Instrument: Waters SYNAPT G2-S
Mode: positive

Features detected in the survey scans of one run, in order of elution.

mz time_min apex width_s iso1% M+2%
259.167 12.29 2.0e2 43 - -
166.086 12.29 1.8e2 72 - -
158.191 12.29 1.6e2 28 - -
600.311 12.35 4.0e2 20 - -
126.086 12.35 3.0e2 111 - -
191.129 12.35 2.9e2 68 - -
329.159 12.35 2.2e2 55 - -
214.112 12.35 2.0e2 47 - -
551.319 12.43 6.7e2 31 71 -
566.327 12.43 5.3e2 11 - -
536.978 12.43 4.1e2 20 - -
580.673 12.43 3.9e2 28 170 -
570.624 12.43 3.9e2 23 - -
192.139 12.43 3.5e2 36 - -
595.676 12.43 3.0e2 23 - -
221.115 12.43 2.9e2 134 - -
429.843 12.43 2.2e2 20 - -
823.424 12.43 1.5e2 28 - -
585.298 12.48 5.4e2 20 80 -
108.081 12.48 5.1e2 158 - -
521.970 12.48 4.8e2 16 - -
555.947 12.48 4.3e2 20 91 -
135.092 12.48 3.3e2 162 - -
127.087 12.48 2.6e2 52 - -
331.224 12.48 2.5e2 39 - -
149.072 12.48 1.7e2 52 - -
231.083 12.48 1.6e2 49 - -
467.203 12.56 1.3e3 20 - -
123.941 12.56 7.2e2 72 - -
317.131 12.56 4.4e2 52 - -
151.123 12.56 3.6e2 86 - -
122.072 12.56 2.9e2 55 - -
139.915 12.56 2.7e2 43 - -
150.092 12.56 2.2e2 44 - -
166.134 12.56 2.1e2 91 - -
111.067 12.56 1.8e2 55 - -
515.889 12.56 1.6e2 67 - -
631.112 12.62 6.1e2 20 - -
259.115 12.62 5.0e2 99 - -
279.096 12.62 4.9e2 28 - -
421.233 12.62 4.6e2 40 - -
229.105 12.62 4.2e2 70 - -
277.105 12.62 3.3e2 103 - -
206.190 12.62 3.0e2 28 - -
257.099 12.62 2.7e2 115 - -
180.080 12.62 2.3e2 32 - -
123.100 12.62 2.1e2 16 - -
141.102 12.62 1.9e2 55 - -
280.096 12.62 1.9e2 44 - -
277.215 12.62 1.7e2 40 - -
175.132 12.70 5.1e2 91 - -
305.155 12.70 4.5e2 56 - -
220.113 12.70 3.9e2 155 - -
354.289 12.70 3.1e2 28 - -
385.296 12.70 2.3e2 31 - -
188.119 12.70 2.2e2 51 - -
372.164 12.70 1.8e2 44 - -
321.202 12.70 1.8e2 36 - -
109.077 12.75 6.1e2 98 - -
181.108 12.75 2.5e2 72 - -
271.153 12.81 9.8e2 35 - -
187.094 12.81 8.6e2 111 - -
130.066 12.81 4.3e2 28 - -
263.160 12.81 3.0e2 75 - -
190.134 12.81 2.3e2 47 - -
550.627 12.89 2.6e2 39 - -
245.151 12.89 1.8e2 24 - -
165.140 12.89 1.7e2 59 - -
277.177 12.95 3.4e2 145 - -
241.104 12.95 2.1e2 39 - -
213.146 13.02 1.1e3 290 - -
327.250 13.02 2.8e2 122 - -
125.108 13.08 7.0e2 108 - -
336.128 13.08 4.0e2 103 - -
134.072 13.08 3.4e2 158 - -
299.183 13.08 2.9e2 47 - -
329.229 13.08 2.6e2 75 - -
244.845 13.08 1.8e2 36 - -
339.157 13.16 1.6e3 15 - -
102.128 13.16 1.4e3 15 - -
126.079 13.16 3.0e2 43 - -
265.142 13.16 2.9e2 25 - -
283.223 13.16 2.7e2 91 - -
801.692 13.16 2.5e2 28 - -
107.967 13.22 2.0e3 72 - -
218.919 13.22 1.8e3 16 - -
105.955 13.22 1.6e3 25 - -
252.877 13.22 1.1e3 16 - -
146.981 13.22 1.1e3 25 - -
371.162 13.22 1.1e3 36 - -
128.144 13.22 1.0e3 28 - -
185.115 13.22 8.8e2 222 - -
242.847 13.22 6.8e2 23 - -
342.869 13.22 6.7e2 12 - -
175.954 13.22 6.6e2 20 - -
385.292 13.22 6.0e2 20 - -
427.846 13.22 5.0e2 15 - -
369.886 13.22 5.0e2 20 - -
193.132 13.22 5.0e2 28 - -
439.871 13.22 4.8e2 15 - -
344.866 13.22 4.7e2 15 - -
310.834 13.22 4.5e2 28 - -
478.843 13.22 4.4e2 16 - -
284.910 13.22 4.2e2 16 - -
249.146 13.22 3.5e2 98 - -
106.951 13.27 2.0e3 15 - -
194.118 13.27 2.0e3 15 - -
294.939 13.27 1.7e3 12 - -
368.871 13.27 1.5e3 12 - -
354.893 13.27 1.3e3 12 - -
174.938 13.27 1.3e3 12 - -
379.916 13.27 9.9e2 16 - -
110.072 13.27 9.3e2 150 - -
178.123 13.27 8.2e2 20 - -
163.098 13.27 7.2e2 36 - -
234.891 13.27 6.9e2 31 - -
136.088 13.27 4.7e2 20 - -
290.074 13.27 4.0e2 33 - -
385.863 13.27 2.7e2 28 - -
166.098 13.35 1.4e3 56 - -
143.981 13.41 1.8e3 12 - -
137.965 13.41 1.3e3 28 - -
133.064 13.41 1.2e3 25 - -
101.964 13.41 9.5e2 16 - -
140.997 13.41 9.0e2 12 - -
140.962 13.41 8.4e2 12 - -
116.962 13.41 7.1e2 12 - -
141.936 13.41 6.0e2 20 - -
174.092 13.41 3.0e2 16 - -
108.962 13.49 1.5e3 20 - -
122.964 13.49 1.2e3 16 - -
109.970 13.49 9.6e2 16 - -
182.961 13.49 8.5e2 20 - -
125.965 13.55 4.3e2 20 - -
115.979 13.55 3.8e2 40 - -
213.890 13.55 2.8e2 44 - -
150.936 13.55 2.1e2 28 - -
144.993 13.63 2.0e3 51 - -
111.969 13.63 8.8e2 31 - -
160.965 13.63 4.3e2 63 - -
130.008 13.63 3.6e2 90 - -
139.964 13.63 2.7e2 87 - -
116.975 13.68 1.1e3 44 - -
124.957 13.68 9.2e2 39 - -
102.013 13.68 7.0e2 63 - -
246.894 13.68 4.1e2 44 - -
173.930 13.68 3.3e2 31 - -
325.871 13.68 3.0e2 32 - -
154.990 13.68 2.2e2 31 - -
101.941 13.74 7.4e2 55 - -
357.842 13.74 5.9e2 59 - -
258.886 13.74 5.3e2 28 - -
127.980 13.74 3.6e2 32 - -
113.941 13.74 3.5e2 52 - -
137.948 13.74 2.2e2 32 - -
104.009 13.74 2.2e2 43 - -
114.972 13.82 1.9e3 42 - -
172.977 13.82 1.5e3 23 - -
131.951 13.82 1.4e3 44 - -
262.857 13.82 1.2e3 39 - -
307.860 13.82 9.2e2 28 - -
201.887 13.82 9.1e2 39 - -
275.888 13.82 6.4e2 55 - -
191.933 13.82 6.3e2 59 - -
222.960 13.82 6.3e2 34 - -
150.915 13.82 5.8e2 31 - -
219.898 13.82 5.7e2 34 - -
192.932 13.82 5.6e2 23 - -
392.815 13.82 5.3e2 42 - -
149.907 13.82 4.9e2 31 - -
188.938 13.82 4.9e2 23 - -
234.862 13.82 4.7e2 39 - -
145.930 13.82 4.3e2 55 - -
261.920 13.82 3.3e2 24 - -
131.963 13.82 3.1e2 79 - -
290.857 13.82 2.8e2 24 - -
118.066 13.82 2.6e2 55 - -
280.865 13.82 2.6e2 32 - -
112.977 13.82 1.8e2 20 - -
246.863 13.82 1.8e2 52 - -
143.969 13.82 1.8e2 28 - -
216.933 13.82 1.7e2 40 - -
191.941 13.87 2.1e3 47 - -
286.921 13.87 8.8e2 52 - -
247.892 13.87 8.3e2 44 - -
135.992 13.87 7.0e2 32 - -
276.884 13.87 5.3e2 36 - -
193.930 13.87 5.2e2 42 - -
177.902 13.87 4.5e2 23 - -
411.756 13.87 2.8e2 36 - -
156.966 13.87 2.7e2 28 - -
155.962 13.87 2.0e2 31 - -
289.913 13.87 1.9e2 32 - -
157.898 13.87 1.9e2 36 - -
116.951 13.95 6.5e2 47 - -
138.964 13.95 5.6e2 44 - -
219.928 13.95 4.1e2 24 - -
303.883 13.95 3.9e2 24 - -
210.929 13.95 3.7e2 28 - -
172.863 13.95 3.4e2 28 - -
217.859 13.95 3.2e2 31 - -
220.928 13.95 2.3e2 23 - -
367.822 13.95 2.3e2 28 - -
168.917 13.95 2.2e2 28 - -
211.929 13.95 2.0e2 16 - -
182.932 13.95 1.5e2 24 - -
173.870 13.95 1.3e2 32 - -
209.939 14.01 1.4e3 39 - -
213.923 14.01 6.5e2 59 - -
110.961 14.01 2.9e2 55 - -
322.890 14.01 2.7e2 31 - -
234.942 14.01 2.5e2 31 - -
385.835 14.01 2.5e2 36 - -
115.940 14.01 2.3e2 44 - -
269.875 14.01 2.1e2 31 - -
192.913 14.01 2.0e2 40 - -
241.882 14.01 1.5e2 50 - -
184.943 14.01 1.5e2 36 - -
197.908 14.09 3.6e2 42 - -
296.905 14.09 2.4e2 28 - -
251.907 14.09 2.3e2 52 - -
367.892 14.09 2.3e2 24 - -
329.846 14.09 2.1e2 44 - -
194.939 14.09 1.8e2 31 - -
192.937 14.09 1.7e2 28 - -
288.864 14.09 1.3e2 28 - -
103.010 14.14 1.4e2 34 - -
173.983 14.20 4.7e2 50 - -
317.855 14.20 2.0e2 31 - -
396.792 14.20 2.0e2 50 - -
288.913 14.20 1.6e2 39 - -
153.921 14.20 1.5e2 34 - -
339.896 14.20 1.3e2 36 - -
128.951 14.20 1.1e2 32 - -
210.933 14.28 3.6e2 44 - -
270.909 14.28 3.3e2 16 - -
263.904 14.28 2.6e2 55 - -
170.978 14.28 1.9e2 36 - -
197.918 14.33 2.1e2 44 - -
367.827 14.33 2.1e2 52 - -
127.979 14.33 2.0e2 19 - -
303.886 14.33 1.8e2 44 - -
159.968 14.33 1.7e2 23 - -
348.885 14.41 1.7e2 39 - -
193.941 14.41 1.1e2 39 - -
357.845 14.47 3.2e2 28 - -
224.907 14.47 1.7e2 47 - -
106.992 14.47 1.4e2 24 - -
149.927 14.55 3.0e2 60 - -
248.961 14.55 2.4e2 19 - -
267.950 14.55 1.8e2 50 - -
221.910 14.60 1.5e2 28 - -
152.923 14.66 3.2e2 63 - -
